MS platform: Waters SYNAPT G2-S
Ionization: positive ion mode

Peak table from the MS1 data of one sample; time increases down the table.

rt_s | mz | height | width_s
41 | 244.919 | 9.3e1 | 7
42 | 114.961 | 2.5e2 | 5
42 | 192.162 | 1.5e2 | 13
43 | 104.009 | 1.7e2 | 10
43 | 159.021 | 9.5e1 | 8
43 | 177.967 | 9.2e1 | 7
43 | 145.931 | 7.5e1 | 4
44 | 161.096 | 2.1e2 | 11
44 | 237.933 | 1.5e2 | 15
44 | 132.969 | 1.1e2 | 15
45 | 195.913 | 2.5e2 | 10
45 | 121.019 | 1.4e2 | 19
46 | 163.042 | 1.9e2 | 7
46 | 131.961 | 1.6e2 | 7
47 | 159.957 | 5.0e2 | 14
47 | 100.957 | 1.4e2 | 32
47 | 277.894 | 1.0e2 | 12
47 | 261.921 | 8.9e1 | 11
47 | 205.026 | 5.5e1 | 7
48 | 136.932 | 2.0e2 | 22
48 | 192.940 | 1.3e2 | 27
48 | 263.888 | 6.9e1 | 10
48 | 114.972 | 6.5e1 | 9
49 | 127.041 | 9.8e1 | 7
49 | 142.966 | 7.4e1 | 16
51 | 138.964 | 2.4e2 | 17
51 | 112.956 | 1.4e2 | 31
51 | 150.113 | 9.6e1 | 10
52 | 413.265 | 3.2e2 | 9
52 | 149.017 | 1.6e2 | 13
52 | 100.077 | 6.1e1 | 10
54 | 282.903 | 1.4e2 | 18
54 | 268.910 | 5.9e1 | 8
55 | 159.957 | 6.3e2 | 6
55 | 144.103 | 2.1e2 | 7
55 | 127.039 | 2.0e2 | 13
55 | 354.872 | 7.9e1 | 10
56 | 139.988 | 1.6e2 | 23
56 | 311.166 | 1.2e2 | 14
57 | 236.937 | 1.3e2 | 15
57 | 201.887 | 1.1e2 | 12
57 | 414.270 | 9.6e1 | 17
58 | 188.073 | 1.7e2 | 21
58 | 275.885 | 1.3e2 | 11
58 | 194.927 | 8.1e1 | 11
58 | 179.990 | 7.9e1 | 18
58 | 110.009 | 6.2e1 | 5
59 | 413.261 | 2.3e2 | 10
59 | 194.954 | 2.2e2 | 7
59 | 167.917 | 6.9e1 | 9
60 | 159.018 | 1.4e2 | 7
60 | 247.892 | 7.3e1 | 7
60 | 186.922 | 5.1e1 | 7
61 | 209.935 | 1.3e2 | 8
61 | 117.935 | 1.3e2 | 10
61 | 241.016 | 1.2e2 | 5
61 | 177.128 | 1.2e2 | 25
61 | 131.987 | 1.1e2 | 14
61 | 218.978 | 8.1e1 | 8
62 | 106.993 | 1.7e2 | 6
62 | 130.966 | 1.6e2 | 4
63 | 217.105 | 2.5e2 | 11
63 | 114.958 | 1.8e2 | 11
63 | 172.094 | 1.1e2 | 18
63 | 204.949 | 9.2e1 | 12
63 | 144.034 | 8.9e1 | 21
63 | 194.996 | 7.7e1 | 9
64 | 157.963 | 8.6e1 | 11
64 | 202.963 | 7.5e1 | 14
65 | 196.954 | 1.0e2 | 16
68 | 172.152 | 7.8e1 | 6
68 | 168.956 | 7.0e1 | 4
68 | 181.109 | 5.6e1 | 16
69 | 177.967 | 9.9e1 | 29
69 | 146.030 | 9.0e1 | 19
69 | 429.237 | 6.1e1 | 10
70 | 276.144 | 5.9e2 | 4
70 | 230.890 | 3.4e2 | 6
70 | 174.129 | 1.4e2 | 10
70 | 100.932 | 7.0e1 | 8
71 | 244.916 | 2.0e2 | 17
71 | 219.056 | 1.2e2 | 14
71 | 194.929 | 9.8e1 | 11
71 | 218.913 | 5.9e1 | 15
72 | 173.078 | 2.3e2 | 17
72 | 276.888 | 7.4e1 | 8
73 | 163.040 | 2.0e2 | 7
73 | 126.972 | 1.5e2 | 40
74 | 121.019 | 1.5e2 | 8
74 | 201.887 | 8.5e1 | 11
75 | 101.987 | 1.5e2 | 26
75 | 184.887 | 6.5e1 | 5
76 | 209.940 | 3.0e2 | 7
76 | 413.262 | 1.7e2 | 10
76 | 274.950 | 1.2e2 | 11
76 | 177.128 | 1.2e2 | 16
77 | 208.979 | 1.8e2 | 4
77 | 114.959 | 1.7e2 | 21
77 | 137.965 | 8.1e1 | 14
77 | 311.162 | 6.7e1 | 6
77 | 186.924 | 6.0e1 | 9
78 | 158.962 | 1.0e2 | 19
78 | 262.857 | 7.8e1 | 8
78 | 220.934 | 7.5e1 | 6
79 | 237.935 | 2.2e2 | 8
79 | 195.122 | 2.1e2 | 7
79 | 112.957 | 1.2e2 | 13
80 | 136.062 | 1.9e2 | 34
80 | 174.992 | 1.3e2 | 32
80 | 140.963 | 1.1e2 | 9
80 | 136.922 | 8.4e1 | 29
81 | 194.118 | 7.3e2 | 13
81 | 129.015 | 1.5e2 | 22
81 | 192.160 | 1.4e2 | 13
81 | 344.873 | 9.7e1 | 10
83 | 190.933 | 1.8e2 | 12
83 | 222.961 | 9.3e1 | 17
83 | 218.928 | 8.5e1 | 19
83 | 100.932 | 5.6e1 | 6
84 | 121.020 | 1.8e2 | 16
84 | 207.985 | 1.3e2 | 22
84 | 131.964 | 1.1e2 | 8
84 | 144.035 | 1.1e2 | 14
85 | 173.079 | 7.2e2 | 9
85 | 138.964 | 1.9e2 | 13
85 | 146.032 | 1.0e2 | 12
85 | 179.991 | 4.7e1 | 5
86 | 233.100 | 1.9e2 | 7
86 | 114.092 | 7.0e1 | 8
87 | 157.086 | 8.5e1 | 11
87 | 182.981 | 4.8e1 | 9
88 | 149.023 | 3.2e2 | 7
88 | 247.115 | 2.4e2 | 4
88 | 208.980 | 1.1e2 | 11
89 | 241.018 | 1.3e2 | 16
89 | 141.983 | 8.7e1 | 15
90 | 297.145 | 1.0e3 | 8
90 | 163.041 | 1.8e2 | 38
90 | 204.952 | 1.4e2 | 15
90 | 171.100 | 9.0e1 | 6
91 | 206.139 | 4.8e2 | 5
92 | 307.116 | 3.2e2 | 6
92 | 269.160 | 1.6e2 | 4
92 | 188.075 | 1.4e2 | 20
92 | 219.054 | 1.3e2 | 8
93 | 194.954 | 2.4e2 | 9
93 | 125.108 | 2.1e2 | 12
94 | 141.959 | 6.0e2 | 40
94 | 239.150 | 4.5e2 | 7
95 | 261.131 | 1.2e3 | 4
95 | 157.084 | 3.1e2 | 11
95 | 201.075 | 2.8e2 | 11
95 | 187.126 | 2.6e2 | 15
95 | 101.060 | 2.4e2 | 9
95 | 146.060 | 1.7e2 | 19
95 | 180.987 | 1.5e2 | 11
96 | 351.141 | 9.4e2 | 7
96 | 149.025 | 1.5e2 | 6
96 | 105.004 | 1.3e2 | 7
96 | 110.009 | 1.1e2 | 15
97 | 187.145 | 9.9e2 | 5
99 | 133.086 | 7.8e2 | 9
99 | 275.048 | 4.5e2 | 7
99 | 207.124 | 3.6e2 | 8
100 | 283.175 | 1.1e3 | 5
100 | 305.158 | 8.6e2 | 4
100 | 177.112 | 5.6e2 | 5
100 | 145.086 | 4.4e2 | 6
100 | 225.110 | 4.4e2 | 9
100 | 195.037 | 4.2e2 | 7
100 | 245.099 | 3.2e2 | 6
100 | 189.111 | 2.9e2 | 7
101 | 251.149 | 2.7e2 | 11
101 | 231.121 | 1.6e2 | 12
101 | 114.092 | 1.6e2 | 25
101 | 172.095 | 1.4e2 | 27
101 | 201.110 | 1.3e2 | 11
101 | 183.101 | 8.8e1 | 11
102 | 173.983 | 2.3e2 | 14
102 | 195.123 | 2.1e2 | 14
102 | 282.905 | 2.0e2 | 15
102 | 215.089 | 1.7e2 | 10
102 | 180.985 | 1.7e2 | 10
102 | 229.105 | 1.5e2 | 10
102 | 158.098 | 1.4e2 | 16
102 | 174.128 | 1.0e2 | 11
103 | 189.113 | 4.3e2 | 5
104 | 133.087 | 6.5e2 | 5
104 | 182.962 | 1.1e2 | 10
104 | 177.128 | 1.0e2 | 16
105 | 106.992 | 1.9e2 | 4
106 | 205.024 | 1.0e2 | 8
106 | 282.220 | 1.0e2 | 7
106 | 112.980 | 7.8e1 | 8
107 | 239.149 | 3.8e2 | 5
107 | 190.944 | 2.4e2 | 18
107 | 193.131 | 9.2e1 | 12
108 | 179.065 | 2.1e2 | 25
108 | 165.037 | 1.5e2 | 16
109 | 274.949 | 1.9e2 | 24
109 | 158.962 | 1.4e2 | 7
109 | 237.934 | 9.3e1 | 7
110 | 213.110 | 7.1e2 | 8
110 | 130.967 | 1.4e2 | 37
111 | 170.097 | 3.0e2 | 17
111 | 297.143 | 2.6e2 | 15
111 | 112.957 | 2.2e2 | 11
111 | 192.941 | 9.1e1 | 12
112 | 171.100 | 2.2e2 | 9
112 | 174.129 | 1.6e2 | 8
113 | 429.241 | 1.5e2 | 9
115 | 187.126 | 3.1e2 | 7
115 | 209.937 | 2.0e2 | 8
115 | 311.164 | 1.9e2 | 14
115 | 207.984 | 1.1e2 | 10
116 | 131.986 | 1.5e2 | 14
117 | 571.271 | 8.5e2 | 3
118 | 555.299 | 1.5e3 | 4
118 | 131.004 | 2.2e2 | 13
118 | 423.218 | 2.0e2 | 10
118 | 288.922 | 1.9e2 | 4
118 | 106.993 | 1.4e2 | 12
118 | 194.953 | 1.4e2 | 7
118 | 130.124 | 9.8e1 | 7
118 | 261.131 | 8.1e1 | 16
119 | 413.266 | 3.8e2 | 17
119 | 142.967 | 1.5e2 | 7
119 | 229.140 | 1.0e2 | 9
120 | 159.019 | 1.9e2 | 6
120 | 144.035 | 1.6e2 | 32
121 | 476.306 | 1.2e3 | 4
121 | 192.159 | 2.2e2 | 11
122 | 230.889 | 3.6e2 | 29
122 | 158.961 | 1.7e2 | 24
122 | 237.934 | 1.3e2 | 8
122 | 117.935 | 1.2e2 | 13
122 | 193.161 | 1.0e2 | 8
123 | 110.009 | 2.2e2 | 13
123 | 506.321 | 2.1e2 | 6
123 | 273.094 | 2.0e2 | 6
123 | 100.957 | 1.8e2 | 41
123 | 114.971 | 7.4e1 | 13
124 | 577.343 | 1.1e3 | 5
124 | 599.324 | 8.4e2 | 3
124 | 282.904 | 1.8e2 | 8
124 | 195.123 | 1.6e2 | 11
124 | 205.026 | 1.1e2 | 7
124 | 151.923 | 1.0e2 | 5
125 | 288.921 | 1.2e2 | 7
126 | 193.131 | 1.1e2 | 11
127 | 145.031 | 4.6e2 | 32
127 | 379.195 | 2.4e2 | 9
127 | 188.073 | 1.2e2 | 12
128 | 127.039 | 1.9e2 | 13
129 | 594.373 | 7.2e2 | 8
129 | 297.148 | 2.1e2 | 7
129 | 209.938 | 1.4e2 | 8
131 | 146.031 | 8.8e1 | 9
132 | 643.353 | 3.6e2 | 3
132 | 150.111 | 1.0e2 | 13
133 | 399.225 | 2.4e2 | 6
133 | 173.986 | 2.1e2 | 11
133 | 116.951 | 1.8e2 | 6
134 | 158.962 | 1.5e2 | 27
134 | 511.271 | 8.8e1 | 11
135 | 379.192 | 1.7e2 | 14
135 | 111.969 | 8.8e1 | 21
136 | 239.149 | 5.1e2 | 7
136 | 317.124 | 3.4e2 | 4
136 | 213.044 | 1.6e2 | 5
136 | 194.955 | 1.4e2 | 17
136 | 192.162 | 1.3e2 | 7
137 | 160.964 | 3.9e2 | 24
137 | 195.912 | 3.6e2 | 19
137 | 115.967 | 2.2e2 | 11
137 | 414.270 | 1.3e2 | 10
138 | 121.020 | 1.8e2 | 28
138 | 288.922 | 8.8e1 | 8
138 | 114.979 | 7.8e1 | 8
139 | 114.959 | 2.0e2 | 20
139 | 500.266 | 1.8e2 | 5
139 | 174.992 | 1.8e2 | 12
139 | 194.952 | 1.5e2 | 8
139 | 114.973 | 1.3e2 | 3
139 | 205.024 | 1.2e2 | 19
140 | 423.220 | 1.5e2 | 15
140 | 291.140 | 1.4e2 | 17
140 | 195.120 | 9.6e1 | 16
140 | 236.938 | 9.2e1 | 6
141 | 682.422 | 1.2e3 | 3
141 | 280.099 | 3.3e2 | 9
142 | 159.020 | 1.7e2 | 21
144 | 190.935 | 1.3e2 | 23
144 | 179.989 | 1.3e2 | 16
144 | 129.015 | 1.1e2 | 32
144 | 131.064 | 8.9e1 | 11
144 | 137.964 | 8.7e1 | 14
145 | 103.009 | 4.0e2 | 6
145 | 357.213 | 2.3e2 | 14
145 | 335.170 | 1.5e2 | 5
146 | 460.276 | 4.2e2 | 5
146 | 297.145 | 1.3e2 | 12
146 | 255.118 | 1.0e2 | 8
146 | 225.111 | 7.3e1 | 9
147 | 301.074 | 2.2e2 | 40
147 | 289.162 | 1.6e2 | 17
147 | 144.102 | 1.4e2 | 15
148 | 413.271 | 2.6e2 | 9
148 | 150.113 | 1.1e2 | 5
148 | 219.899 | 9.5e1 | 6
149 | 139.989 | 2.6e2 | 17
149 | 144.035 | 1.7e2 | 16
149 | 261.918 | 1.5e2 | 14
150 | 130.008 | 3.3e2 | 4
150 | 209.941 | 2.0e2 | 14
150 | 283.174 | 2.0e2 | 6
150 | 127.039 | 2.0e2 | 15
150 | 311.162 | 1.9e2 | 10
151 | 311.169 | 3.0e2 | 10
151 | 130.967 | 2.1e2 | 31
151 | 149.024 | 1.7e2 | 26
151 | 103.956 | 7.6e1 | 8
152 | 158.005 | 2.5e2 | 8
152 | 335.168 | 1.9e2 | 14
152 | 220.919 | 1.3e2 | 15
152 | 165.037 | 1.2e2 | 31
153 | 236.168 | 2.6e2 | 6
153 | 192.160 | 1.4e2 | 15
153 | 414.268 | 1.3e2 | 11
153 | 301.079 | 1.3e2 | 8
153 | 135.045 | 1.2e2 | 7
153 | 241.018 | 9.7e1 | 14
153 | 141.984 | 7.8e1 | 11
154 | 123.057 | 1.5e2 | 10
154 | 194.954 | 1.3e2 | 6
156 | 142.966 | 1.1e2 | 18
156 | 115.979 | 9.9e1 | 10
157 | 239.089 | 1.5e3 | 8
157 | 271.151 | 5.2e2 | 7
157 | 155.071 | 2.8e2 | 6
157 | 104.009 | 2.7e2 | 7
157 | 429.240 | 1.4e2 | 17
158 | 173.080 | 5.6e2 | 10
158 | 217.107 | 5.2e2 | 11
158 | 136.062 | 2.9e2 | 9
158 | 181.985 | 7.4e1 | 6
159 | 244.918 | 2.4e2 | 22
159 | 193.132 | 1.1e2 | 17
160 | 173.983 | 2.0e2 | 30
161 | 280.097 | 3.3e2 | 20
161 | 274.950 | 2.3e2 | 10
161 | 219.898 | 1.7e2 | 5
161 | 261.916 | 1.2e2 | 9
161 | 218.936 | 7.8e1 | 10
162 | 413.261 | 2.1e2 | 18
163 | 229.141 | 1.2e3 | 13
163 | 243.121 | 4.1e2 | 7
163 | 401.236 | 2.2e2 | 11
163 | 174.128 | 1.8e2 | 48
163 | 288.922 | 1.2e2 | 8
164 | 115.966 | 3.0e2 | 9
164 | 124.087 | 1.3e2 | 12
165 | 182.191 | 1.6e2 | 7
165 | 291.893 | 1.4e2 | 10
166 | 195.122 | 1.9e2 | 9
166 | 192.939 | 1.3e2 | 17
166 | 223.909 | 6.5e1 | 5
168 | 157.961 | 5.8e1 | 8
169 | 237.935 | 2.0e2 | 18
169 | 159.020 | 1.8e2 | 10
169 | 114.971 | 1.0e2 | 12
170 | 249.872 | 1.7e2 | 37
170 | 123.015 | 8.3e1 | 11
171 | 230.143 | 2.2e2 | 12
171 | 188.073 | 1.8e2 | 3
172 | 146.032 | 1.8e2 | 21
172 | 236.939 | 1.8e2 | 11
172 | 141.984 | 1.0e2 | 12
173 | 195.914 | 2.4e2 | 9
173 | 105.004 | 1.4e2 | 25
173 | 103.955 | 1.3e2 | 12
173 | 138.967 | 1.1e2 | 12
174 | 506.314 | 2.1e2 | 27
174 | 194.953 | 2.0e2 | 7
175 | 127.040 | 1.0e2 | 8
176 | 215.126 | 2.2e2 | 27
176 | 129.014 | 2.1e2 | 34
176 | 126.972 | 1.7e2 | 12
176 | 127.967 | 1.3e2 | 7
178 | 163.041 | 2.0e2 | 19
178 | 207.985 | 1.5e2 | 18
178 | 112.980 | 1.5e2 | 14
178 | 151.924 | 1.1e2 | 10
178 | 194.929 | 1.1e2 | 16
180 | 116.976 | 6.5e2 | 29
180 | 244.916 | 1.9e2 | 32
181 | 462.289 | 2.3e2 | 6
181 | 184.885 | 1.5e2 | 24
181 | 311.166 | 1.3e2 | 14
181 | 467.246 | 1.1e2 | 21
